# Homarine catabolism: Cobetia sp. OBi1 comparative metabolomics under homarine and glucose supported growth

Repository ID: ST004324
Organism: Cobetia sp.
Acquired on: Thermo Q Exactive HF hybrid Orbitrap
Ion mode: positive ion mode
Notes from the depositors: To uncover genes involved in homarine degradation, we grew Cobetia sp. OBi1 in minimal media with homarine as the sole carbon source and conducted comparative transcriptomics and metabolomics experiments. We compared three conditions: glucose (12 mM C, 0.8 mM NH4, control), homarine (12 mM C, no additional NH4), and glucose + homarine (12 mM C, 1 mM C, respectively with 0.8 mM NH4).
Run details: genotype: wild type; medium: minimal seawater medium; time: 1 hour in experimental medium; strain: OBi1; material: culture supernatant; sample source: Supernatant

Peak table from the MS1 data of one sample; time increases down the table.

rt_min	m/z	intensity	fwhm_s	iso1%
0.61	124.112	2.0e4	12	-
0.61	147.081	1.7e4	6	-
0.62	93.041	7.7e4	32	-
0.62	141.103	2.0e4	5	-
0.64	100.051	1.9e4	13	-
0.64	108.058	1.9e4	12	-
0.64	355.103	1.9e4	6	-
0.64	359.205	1.8e4	13	-
0.64	316.321	1.7e4	6	-
0.64	132.056	1.7e4	12	-
0.66	405.054	6.6e4	125	30
0.66	126.077	2.3e4	9	-
0.66	156.150	2.2e4	15	-
0.66	489.088	1.7e4	12	-
0.67	105.045	5.5e4	5	-
0.67	164.107	1.9e4	5	-
0.67	146.081	1.8e4	18	-
0.69	182.191	2.0e4	16	-
0.70	437.044	3.1e4	39	-
0.72	338.093	4.5e4	5	-
0.72	397.142	2.1e4	16	-
0.72	243.056	2.1e4	24	-
0.72	114.128	1.8e4	5	-
0.72	721.507	1.8e4	8	-
0.73	244.264	4.1e4	97	-
0.73	162.103	2.3e4	77	-
0.73	101.060	1.7e4	24	-
0.75	663.455	2.3e4	15	-
0.75	282.031	2.2e4	61	-
0.75	121.029	2.1e4	11	-
0.75	334.311	2.0e4	5	-
0.76	355.103	2.2e4	17	-
0.76	108.057	2.1e4	22	-
0.76	227.478	2.0e4	9	-
0.76	111.081	1.8e4	18	-
0.78	173.129	1.7e4	18	-
0.79	120.056	1.8e4	8	-
0.81	117.139	1.9e4	13	-
0.81	209.154	1.9e4	11	-
0.82	140.011	2.0e4	6	-
0.82	500.191	2.0e4	13	-
0.82	174.113	1.7e4	13	-
0.86	105.045	6.9e4	6	-
0.86	151.098	2.8e4	84	-
0.86	312.041	2.7e4	45	-
0.86	213.065	2.5e4	42	-
0.86	154.087	2.1e4	23	-
0.86	409.212	2.0e4	13	-
0.86	201.045	1.8e4	8	-
0.87	97.085	2.9e4	53	-
0.87	384.359	2.4e4	51	-
0.87	288.944	2.0e4	20	-
0.87	183.010	1.9e4	12	-
0.87	241.004	1.8e4	25	-
0.87	187.127	1.8e4	6	-
0.89	353.937	4.6e4	73	-
0.89	279.020	4.4e4	86	-
0.89	93.045	3.9e4	95	-
0.90	121.029	2.4e4	13	-
0.92	334.311	1.9e4	6	-
0.92	379.141	1.8e4	7	-
0.93	465.378	2.8e4	37	-
0.93	420.333	2.5e4	25	-
0.95	262.092	5.6e4	80	-
0.95	202.217	2.5e4	79	-
0.95	437.346	2.1e4	20	-
0.95	262.239	2.0e4	18	-
0.95	328.210	2.0e4	11	-
0.96	299.044	3.8e4	70	-
0.96	299.155	2.3e4	21	-
0.96	434.162	2.2e4	10	-
0.96	310.062	2.2e4	9	-
0.96	231.077	2.0e4	26	-
0.98	302.115	5.9e4	51	-
0.98	128.954	3.3e4	72	-
0.98	515.162	2.4e4	37	-
0.98	147.081	2.0e4	7	-
0.99	107.061	7.8e4	17	-
0.99	148.112	5.6e4	25	-
0.99	134.097	5.3e4	16	-
0.99	144.081	4.2e4	17	-
0.99	313.997	3.9e4	78	-
0.99	164.137	3.3e4	19	-
0.99	108.045	2.7e4	32	-
0.99	219.048	2.6e4	26	-
0.99	383.134	1.9e4	9	-
0.99	240.233	1.9e4	6	-
1.01	96.056	8.2e4	14	-
1.01	140.144	6.0e4	32	-
1.01	126.078	4.3e4	15	-
1.01	144.928	3.4e4	15	-
1.01	159.023	3.4e4	8	-
1.01	150.128	2.6e4	12	-
1.01	153.103	2.1e4	24	-
1.01	140.071	1.8e4	29	-
1.03	216.096	3.5e4	26	-
1.03	227.467	2.1e4	10	-
1.03	377.144	1.8e4	8	-
1.03	127.123	1.8e4	18	-
1.03	171.138	1.7e4	17	-
